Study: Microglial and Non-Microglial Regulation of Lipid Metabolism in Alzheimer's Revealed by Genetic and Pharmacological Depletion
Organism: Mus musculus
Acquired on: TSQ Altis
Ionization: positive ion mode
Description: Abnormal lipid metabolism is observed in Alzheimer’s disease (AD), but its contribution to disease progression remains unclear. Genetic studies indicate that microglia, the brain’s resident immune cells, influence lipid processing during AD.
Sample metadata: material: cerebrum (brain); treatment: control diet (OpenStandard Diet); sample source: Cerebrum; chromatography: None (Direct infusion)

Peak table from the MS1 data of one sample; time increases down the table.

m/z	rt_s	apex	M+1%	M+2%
728.0	68	2.5e5	-	-
988.7	68	2.5e5	-	-
982.6	68	2.2e5	-	-
984.6	68	2.0e5	-	-
912.9	68	1.9e5	-	-
886.8	69	3.0e5	-	-
728.4	69	2.7e5	-	-
994.6	69	2.5e5	-	-
969.8	69	2.1e5	-	-
604.3	69	2.0e5	-	-
907.2	69	1.9e5	-	-
668.0	69	1.8e5	-	-
633.9	69	1.6e5	-	-
867.9	69	1.6e5	-	-
638.5	69	1.3e5	-	-
686.1	69	1.3e5	-	-
666.2	69	1.1e5	-	-
948.4	70	2.8e5	-	-
873.6	70	2.6e5	-	-
728.8	70	2.4e5	-	-
924.0	70	2.4e5	-	-
917.7	70	2.2e5	-	-
989.3	70	2.0e5	-	-
917.2	70	1.9e5	-	-
909.1	70	1.8e5	-	-
611.9	70	1.3e5	-	-
902.5	71	2.5e5	-	-
990.4	71	2.2e5	-	-
954.8	71	2.1e5	-	-
661.5	71	2.0e5	-	-
607.2	71	1.5e5	-	-
616.1	71	1.3e5	-	-
928.5	71	2.2e5	-	-
969.3	71	2.1e5	-	-
987.6	71	2.0e5	-	-
935.2	71	2.0e5	-	-
962.3	71	1.9e5	-	-
957.4	71	1.9e5	-	-
731.4	72	5.4e5	-	-
924.6	72	2.2e5	-	-
893.9	72	1.9e5	-	-
923.6	72	1.7e5	-	-
619.9	72	1.3e5	-	-
688.5	73	2.6e5	-	-
911.2	73	2.2e5	-	-
980.6	73	2.2e5	92	-
991.3	73	2.1e5	-	-
918.1	73	1.9e5	-	-
961.2	73	1.5e5	-	-
627.2	73	1.4e5	-	-
913.8	74	5.3e5	-	-
860.3	74	2.7e5	-	-
921.0	74	2.6e5	-	-
966.4	74	2.1e5	-	-
894.9	74	2.1e5	-	-
891.6	74	2.1e5	-	-
998.9	74	1.9e5	-	-
604.9	74	1.8e5	-	-
662.1	74	1.5e5	-	-
687.4	75	3.3e5	-	-
689.2	75	2.8e5	-	-
893.1	75	2.1e5	-	-
671.8	75	1.4e5	-	-
664.5	75	1.2e5	-	-
941.7	75	2.6e5	-	-
987.8	75	1.8e5	-	-
748.9	76	7.9e5	-	-
955.4	76	2.4e5	-	-
888.2	76	2.1e5	-	-
615.2	76	1.7e5	-	-
634.8	76	1.6e5	-	-
641.4	76	1.5e5	-	-
609.1	76	1.4e5	-	-
823.3	77	4.6e5	-	-
729.2	77	2.4e5	-	-
920.7	77	2.3e5	-	-
972.4	77	2.3e5	-	-
662.8	77	1.8e5	-	-
914.0	78	4.1e5	-	-
895.6	78	2.6e5	-	-
930.7	78	2.4e5	-	-
912.2	78	2.4e5	-	-
876.9	78	2.4e5	-	-
678.8	78	2.3e5	-	-
631.9	78	2.2e5	-	-
986.4	78	2.0e5	-	-
666.7	78	1.8e5	-	-
962.5	78	1.7e5	-	-
638.9	78	1.6e5	-	-
617.1	78	1.5e5	-	-
664.0	78	1.3e5	-	-
612.3	78	9.2e4	-	-
690.3	79	2.7e5	-	-
718.9	79	2.7e5	-	-
629.3	79	2.5e5	-	-
903.0	79	2.0e5	-	-
952.5	79	1.9e5	-	-
872.2	79	1.2e5	-	-
946.4	79	2.5e5	-	-
893.6	79	2.4e5	-	-
937.0	79	2.3e5	-	-
916.0	79	2.2e5	-	-
994.9	79	2.1e5	88	-
993.7	79	2.1e5	-	-
687.9	79	2.1e5	-	-
910.3	80	2.3e5	-	-
883.1	80	2.3e5	-	-
948.9	80	2.1e5	72	-
873.3	80	2.1e5	-	-
959.2	80	2.1e5	-	-
609.5	80	1.9e5	-	-
633.0	80	1.9e5	-	-
668.1	80	1.6e5	-	-
636.4	80	1.3e5	-	-
897.1	81	2.6e5	-	-
927.1	81	2.2e5	-	-
967.5	81	2.1e5	-	-
992.4	81	1.8e5	-	-
921.2	81	1.7e5	-	-
612.7	81	1.4e5	-	-
825.8	82	3.3e5	-	-
615.6	82	2.2e5	-	-
969.8	82	2.1e5	-	-
603.2	82	2.0e5	-	-
939.9	82	1.9e5	-	-
922.0	82	1.7e5	-	-
869.5	83	3.7e5	-	-
884.9	83	3.2e5	-	-
974.1	83	2.4e5	-	-
983.7	83	2.1e5	-	-
962.0	83	1.9e5	-	-
654.2	83	1.8e5	-	-
641.0	83	1.6e5	-	-
904.1	83	2.3e5	-	-
846.0	83	2.0e5	-	-
660.0	83	1.4e5	-	-
828.3	84	5.6e5	-	-
750.9	84	5.5e5	-	-
957.9	84	1.9e5	-	-
919.3	84	1.8e5	-	-
888.8	84	1.7e5	-	-
894.5	85	2.4e5	-	-
922.4	85	2.4e5	-	-
971.7	85	2.3e5	-	-
926.6	85	2.1e5	-	-
985.8	85	2.1e5	-	-
935.7	85	1.9e5	-	-
978.4	85	1.6e5	-	-
646.1	85	1.0e5	-	-
749.3	86	1.0e6	-	-
942.1	86	2.5e5	-	-
963.6	86	2.4e5	-	-
971.0	86	2.3e5	-	-
890.1	86	2.3e5	-	-
720.3	86	2.2e5	-	-
891.7	86	2.0e5	-	-
608.5	86	1.2e5	-	-
881.0	87	2.4e5	-	-
667.7	87	2.3e5	-	-
925.5	87	2.2e5	-	-
973.8	87	2.1e5	-	-
644.3	87	1.3e5	-	-
864.1	87	2.0e5	-	-
917.7	87	1.9e5	-	-
982.6	88	2.3e5	-	-
981.6	88	2.2e5	-	-
979.9	88	2.2e5	-	-
947.5	88	2.1e5	-	-
933.9	88	2.0e5	-	-
745.7	89	4.1e5	-	-
712.0	89	3.8e5	-	-
996.7	89	2.4e5	-	-
891.0	89	2.3e5	-	-
962.6	89	2.1e5	-	-
894.9	89	2.1e5	-	-
936.6	89	2.0e5	-	-
676.4	90	2.7e5	-	-
905.2	90	2.3e5	-	-
956.5	90	2.1e5	-	-
635.3	90	1.5e5	-	-
643.4	90	1.5e5	-	-
609.7	90	1.3e5	-	-
951.7	91	2.7e5	-	-
942.4	91	2.7e5	-	-
929.7	91	2.5e5	-	-
615.1	91	2.4e5	-	-
975.6	91	2.4e5	92	-
893.4	91	2.3e5	-	-
966.5	91	1.9e5	-	-
931.7	91	1.9e5	-	-
935.4	91	1.8e5	-	-
702.2	91	1.4e5	-	-
723.4	91	1.7e6	-	-
964.9	91	2.0e5	-	-
636.9	91	1.9e5	-	-
630.3	91	1.8e5	-	-
638.6	91	1.7e5	-	-
665.2	91	1.4e5	-	-
858.1	92	3.1e5	86	-
992.8	92	2.4e5	-	-
